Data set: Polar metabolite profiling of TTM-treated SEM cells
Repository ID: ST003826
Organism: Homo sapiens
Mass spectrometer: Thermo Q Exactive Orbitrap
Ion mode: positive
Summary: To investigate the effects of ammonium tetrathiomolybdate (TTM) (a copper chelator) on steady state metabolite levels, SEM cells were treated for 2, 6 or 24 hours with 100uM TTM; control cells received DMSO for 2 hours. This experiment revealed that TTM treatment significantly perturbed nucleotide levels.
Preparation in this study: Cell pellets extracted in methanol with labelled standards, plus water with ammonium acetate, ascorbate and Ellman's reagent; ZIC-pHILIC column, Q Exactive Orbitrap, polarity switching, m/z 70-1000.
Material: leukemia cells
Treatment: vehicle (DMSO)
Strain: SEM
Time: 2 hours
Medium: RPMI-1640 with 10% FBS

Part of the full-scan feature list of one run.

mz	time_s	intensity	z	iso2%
278.124	613	3.2e5	-	-
170.118	613	1.5e5	-	-
277.140	613	1.4e5	-	-
169.170	613	1.3e5	-	-
464.141	613	1.1e5	-	-
167.034	613	1.0e5	-	-
249.046	614	7.8e5	-	-
231.098	614	4.9e5	-	-
173.045	614	2.3e5	-	-
241.032	614	2.1e5	-	-
323.117	614	1.7e5	-	-
249.120	614	1.7e5	-	-
291.119	614	1.4e5	-	-
436.060	614	1.4e5	-	-
349.055	614	1.4e5	-	-
217.033	614	1.4e5	-	-
436.343	614	1.3e5	-	-
220.046	614	1.3e5	-	-
412.146	614	1.2e5	-	-
384.151	614	1.0e5	-	-
289.054	615	5.3e5	-	-
335.109	615	2.5e5	-	-
360.114	615	1.6e5	-	-
226.072	615	1.1e5	-	-
312.129	617	8.1e5	-	-
352.105	617	3.3e5	-	-
171.041	617	1.9e5	-	-
379.135	617	1.7e5	-	-
367.095	617	1.6e5	-	-
331.065	617	1.2e5	-	-
209.004	618	3.2e5	-	-
315.083	618	2.6e5	-	-
319.125	618	2.4e5	-	-
401.120	618	1.4e5	-	-
365.070	618	1.4e5	-	-
282.061	618	1.4e5	-	-
136.022	618	1.3e5	-	-
382.079	618	1.3e5	-	-
252.993	618	1.3e5	-	-
373.125	618	1.1e5	-	-
337.125	618	9.4e4	-	-
164.056	619	7.5e5	-	-
235.093	619	2.7e5	-	-
356.098	619	1.5e5	-	-
414.078	620	4.7e5	-	-
269.077	620	2.9e5	-	-
245.077	620	2.7e5	-	-
226.035	620	1.2e5	-	-
231.062	620	1.2e5	-	-
262.104	620	1.1e5	-	-
221.077	621	2.8e5	-	-
386.072	621	2.1e5	-	-
231.012	621	1.6e5	-	-
333.130	621	1.5e5	-	-
236.125	621	1.4e5	-	-
403.087	621	1.4e5	-	-
461.017	621	1.2e5	-	-
202.181	622	6.4e5	-	-
326.109	622	5.9e5	-	-
215.067	622	3.4e5	-	-
333.086	622	2.1e5	-	-
482.998	622	1.9e5	-	-
133.061	622	1.5e5	-	-
444.137	622	1.3e5	-	-
109.076	622	1.2e5	-	-
370.077	622	1.2e5	-	-
345.082	622	1.2e5	-	-
259.045	622	1.2e5	-	-
375.104	622	9.9e4	-	-
536.166	622	9.7e4	-	-
352.124	624	6.9e5	-	-
305.099	624	5.0e5	-	-
480.136	624	2.7e5	-	-
307.066	624	2.3e5	-	-
309.102	624	2.1e5	-	-
431.131	624	1.9e5	-	-
207.124	624	1.3e5	-	-
244.191	624	1.3e5	-	-
198.149	624	1.1e5	-	-
188.092	624	9.4e4	-	-
237.170	625	1.5e5	-	-
316.125	625	1.4e5	-	-
341.219	625	1.1e5	-	-
500.025	625	1.1e5	-	-
142.027	626	2.9e5	-	-
391.135	626	1.3e5	-	-
109.102	626	1.1e5	-	-
226.072	626	1.1e5	-	-
185.092	627	5.6e5	-	-
219.098	627	2.1e5	-	-
203.067	627	1.8e5	-	-
243.027	627	1.8e5	-	-
141.066	627	1.1e5	-	-
283.019	628	1.6e5	-	-
166.051	628	1.1e5	-	-
125.024	628	9.4e4	-	-
391.088	629	3.6e5	-	-
431.081	629	1.9e5	-	-
290.147	629	1.1e5	-	-
447.126	629	9.5e4	-	-
244.046	630	8.2e5	-	-
335.074	630	6.6e5	-	-
316.114	630	3.3e5	-	-
295.125	630	3.2e5	-	-
150.998	630	1.7e5	-	-
117.066	630	1.6e5	-	-
297.193	630	1.3e5	-	-
73.076	630	1.3e5	-	-
374.120	630	1.2e5	-	-
151.087	630	1.2e5	-	-
114.055	630	1.1e5	-	-
198.040	632	2.8e5	-	-
428.277	632	1.5e5	-	-
327.072	632	1.4e5	-	-
172.061	633	8.9e5	-	-
218.066	633	3.5e5	-	-
112.095	633	1.3e5	-	-
267.091	634	3.4e5	-	-
275.038	634	1.4e5	-	-
389.072	634	1.2e5	-	-
171.041	634	1.2e5	-	-
410.131	635	4.5e5	-	-
336.130	635	1.1e5	-	-
447.068	636	5.5e5	-	-
316.067	636	4.3e5	-	-
183.114	636	3.4e5	-	-
312.072	636	2.5e5	-	-
279.083	636	1.9e5	-	-
722.512	636	1.7e5	-	-
254.067	636	1.6e5	-	-
436.343	636	1.5e5	-	-
454.157	636	1.5e5	-	-
407.130	636	1.4e5	-	-
482.152	636	1.4e5	-	-
419.131	636	1.4e5	-	-
168.029	636	1.2e5	-	-
498.147	636	9.3e4	-	-
263.088	637	5.0e5	-	-
420.115	637	3.6e5	-	-
324.060	637	3.5e5	-	-
545.962	637	2.3e5	-	-
434.130	637	1.8e5	-	-
412.146	637	1.7e5	-	-
414.104	637	1.5e5	-	-
223.075	637	1.5e5	-	-
294.055	637	1.2e5	-	-
350.109	639	9.2e5	-	-
246.061	639	7.1e5	-	-
222.061	639	5.8e5	-	-
255.091	639	5.1e5	-	-
531.972	639	4.3e5	-	-
398.130	639	3.7e5	-	-
365.119	639	3.3e5	-	-
270.061	639	3.0e5	-	-
201.051	639	2.0e5	-	-
329.099	639	1.6e5	-	-
456.137	639	1.6e5	-	-
405.114	639	1.5e5	-	-
185.056	639	1.4e5	-	-
536.165	639	1.4e5	-	-
452.105	639	1.1e5	-	-
147.092	639	1.1e5	-	-
342.083	640	3.5e5	-	-
227.067	640	1.3e5	-	-
112.051	640	1.2e5	-	-
589.011	641	3.0e5	-	-
449.339	641	1.9e5	-	-
525.031	641	1.4e5	-	-
264.048	641	1.0e5	-	-
273.038	642	5.0e5	-	-
710.037	642	3.3e5	-	-
441.272	642	3.0e5	-	-
691.071	642	2.4e5	-	-
318.094	642	2.2e5	-	-
354.140	642	1.7e5	-	-
97.992	642	1.5e5	-	-
496.131	642	1.5e5	-	-
547.001	642	1.4e5	-	-
492.136	642	1.3e5	-	-
114.055	642	1.3e5	-	-
234.061	643	6.2e5	-	-
567.971	643	4.6e5	-	-
192.051	643	4.1e5	-	-
340.124	643	3.8e5	-	-
553.063	643	2.1e5	-	-
213.124	643	2.1e5	-	-
460.110	643	2.1e5	-	-
181.098	643	1.3e5	-	-
529.988	644	9.1e5	-	-
440.141	644	3.8e5	-	-
153.066	644	2.7e5	-	-
377.072	644	1.9e5	-	-
361.077	644	1.5e5	-	-
589.953	644	1.4e5	-	-
109.101	644	1.2e5	-	-
110.072	644	1.1e5	-	-
412.110	646	4.9e5	-	-
134.118	647	1.9e5	-	-
203.067	647	1.8e5	-	-
180.045	647	1.3e5	-	-
323.109	648	2.4e5	-	-
243.062	648	1.6e5	-	-
444.114	648	1.5e5	-	-
261.072	649	9.1e5	-	-
265.104	649	5.6e5	-	-
468.136	649	2.4e5	-	-
454.121	649	2.3e5	-	-
618.074	649	2.1e5	-	-
466.121	649	2.1e5	-	-
377.120	649	1.6e5	-	-
459.126	649	1.3e5	-	-
353.119	649	1.3e5	-	-
359.060	649	1.3e5	-	-
429.041	649	1.2e5	-	-
256.082	649	1.2e5	-	-
309.094	649	1.1e5	-	-
249.061	650	8.6e5	-	-
294.119	650	7.1e5	-	-
348.093	650	5.6e5	-	-
161.056	650	4.5e5	-	-
746.100	650	2.3e5	-	-
307.114	650	1.9e5	-	-
359.109	650	1.8e5	-	-
344.119	650	1.5e5	-	-
386.109	650	1.5e5	-	-
472.131	650	1.5e5	-	-
195.030	650	1.4e5	-	-
464.141	650	1.4e5	-	-
139.039	650	1.3e5	-	-
210.101	650	1.1e5	-	-
219.050	651	9.2e5	-	-
274.056	651	8.7e5	-	-
295.066	651	8.4e5	-	-
312.093	651	8.3e5	-	-
336.093	651	8.0e5	-	-
348.071	651	7.9e5	-	-
366.104	651	7.7e5	-	-
197.093	651	7.5e5	-	-
160.061	651	6.8e5	-	-
351.033	651	6.6e5	-	-
264.108	651	6.2e5	-	-
260.077	651	5.4e5	-	-
354.104	651	4.7e5	-	-
461.141	651	4.3e5	-	-
406.099	651	4.0e5	-	-
438.125	651	4.0e5	-	-
213.040	651	3.8e5	-	-
416.083	651	3.5e5	-	-
225.080	651	3.5e5	-	-
737.997	651	3.4e5	-	-
426.126	651	3.3e5	-	-
381.114	651	2.9e5	-	-
402.104	651	2.6e5	-	-
214.035	651	2.5e5	-	-
303.083	651	2.4e5	-	-
285.072	651	2.3e5	-	-
432.114	651	2.3e5	-	-
158.045	651	2.3e5	-	-
317.049	651	1.9e5	-	-
387.104	651	1.9e5	-	-
438.066	651	1.7e5	-	-
470.152	651	1.7e5	-	-
384.094	651	1.7e5	-	-
399.104	651	1.5e5	-	-
286.103	651	1.5e5	-	-
309.101	651	1.2e5	-	-
508.131	651	1.2e5	-	-
228.051	652	9.6e5	-	-
276.072	652	6.7e5	-	-
141.019	652	6.4e5	-	-
305.049	652	5.9e5	-	-
231.050	652	5.6e5	-	-
185.045	652	5.2e5	-	-
291.083	652	4.3e5	-	-
390.104	652	4.0e5	-	-
231.062	652	4.0e5	-	-
357.094	652	4.0e5	-	-
351.104	652	3.9e5	-	-
300.093	652	3.1e5	-	-
589.046	652	3.1e5	-	-
260.038	652	2.9e5	-	-
337.125	652	2.8e5	-	-
256.046	652	2.8e5	-	-
417.065	652	2.7e5	-	-
182.045	652	2.5e5	-	-
433.110	652	2.4e5	-	-
155.034	652	2.4e5	-	-
259.045	652	2.4e5	-	-
328.067	652	2.3e5	-	-
452.141	652	2.3e5	-	-
201.040	652	2.2e5	-	-
265.056	652	2.0e5	-	-
238.056	652	1.9e5	-	-
241.033	652	1.9e5	-	-
153.019	652	1.8e5	-	-
567.063	652	1.7e5	-	-
370.078	652	1.7e5	-	-
296.132	652	1.6e5	-	-
331.066	652	1.6e5	-	-
326.072	652	1.5e5	-	-
417.115	652	1.4e5	-	-
422.037	654	9.3e5	-	-
279.072	654	4.5e5	-	-
250.056	654	4.4e5	-	-
300.072	654	3.8e5	-	-
125.024	654	1.7e5	-	-
171.029	654	1.7e5	-	-
220.046	654	1.7e5	-	-
462.125	654	1.7e5	-	-
416.141	654	1.2e5	-	-
319.064	655	8.1e5	-	-
398.072	655	5.6e5	-	-
408.115	655	5.2e5	-	-
204.051	655	2.9e5	-	-
203.056	655	2.5e5	-	-
392.083	655	2.3e5	-	-
339.104	655	2.1e5	-	-
349.076	655	1.9e5	-	-
478.120	655	1.8e5	-	-
173.056	655	1.4e5	-	-
297.072	655	1.4e5	-	-
380.082	655	1.4e5	-	-
513.097	655	1.4e5	-	-
442.099	655	1.2e5	-	-
152.035	655	1.1e5	-	-
378.104	656	6.0e5	-	-
171.041	656	4.9e5	-	-
376.088	656	3.8e5	-	-
304.067	656	3.7e5	-	-
356.119	656	3.5e5	-	-
226.056	656	3.4e5	-	-
442.065	656	2.5e5	-	-
617.950	656	2.5e5	-	-
343.143	656	2.0e5	-	-
173.045	656	1.3e5	-	-
337.088	656	1.3e5	-	-
114.055	656	1.1e5	-	-
177.051	657	6.7e5	-	-
231.012	657	4.1e5	-	-
384.115	657	3.3e5	-	-
167.034	657	2.8e5	-	-
301.067	657	2.0e5	-	-
100.076	657	1.2e5	-	-
334.078	658	5.4e5	-	-
330.083	658	4.8e5	-	-
362.109	658	4.6e5	-	-
388.088	658	4.5e5	-	-
424.110	658	4.0e5	-	-
292.067	658	3.9e5	-	-
372.093	658	3.7e5	-	-
617.824	658	2.7e5	-	-
321.093	658	2.7e5	-	-
344.110	658	2.6e5	-	-
260.197	658	2.3e5	-	-
333.094	658	2.2e5	-	-
424.146	658	2.0e5	-	-
386.130	658	1.9e5	-	-
298.056	658	1.7e5	-	-
369.102	658	1.7e5	-	-
414.104	658	1.5e5	-	-
140.035	658	1.4e5	-	-
181.061	658	1.4e5	-	-
484.131	658	1.3e5	-	-
426.993	658	1.2e5	-	-
337.172	659	8.9e5	1	-
252.072	659	7.9e5	-	-
306.083	659	7.8e5	-	-
289.055	659	6.0e5	-	-
291.130	659	5.4e5	-	-
396.115	659	5.1e5	-	-
360.093	659	4.5e5	-	-
450.125	659	2.6e5	-	-
442.121	659	2.4e5	-	-
349.089	659	1.7e5	-	-
395.130	659	1.6e5	-	-
267.072	659	1.6e5	-	-
409.098	659	1.4e5	-	-
470.095	659	1.1e5	-	-
706.371	661	1.5e5	-	-
363.104	661	1.5e5	-	-
428.083	661	1.4e5	-	-
118.050	661	1.2e5	-	-
166.051	661	1.2e5	-	-
299.038	662	3.8e5	-	-
303.048	662	2.4e5	-	-
364.067	662	1.7e5	-	-
382.078	662	1.4e5	-	-
156.030	662	1.3e5	-	-
166.098	662	1.3e5	-	-
328.088	663	3.1e5	-	-
447.126	663	2.5e5	-	-
618.075	663	2.3e5	-	-
620.075	663	2.2e5	-	-
618.201	663	1.6e5	-	-
141.066	663	1.5e5	-	-
490.121	663	1.4e5	-	-
185.064	664	1.2e5	-	-
277.067	665	3.8e5	-	-
319.114	665	2.2e5	-	-
134.045	665	1.5e5	-	-
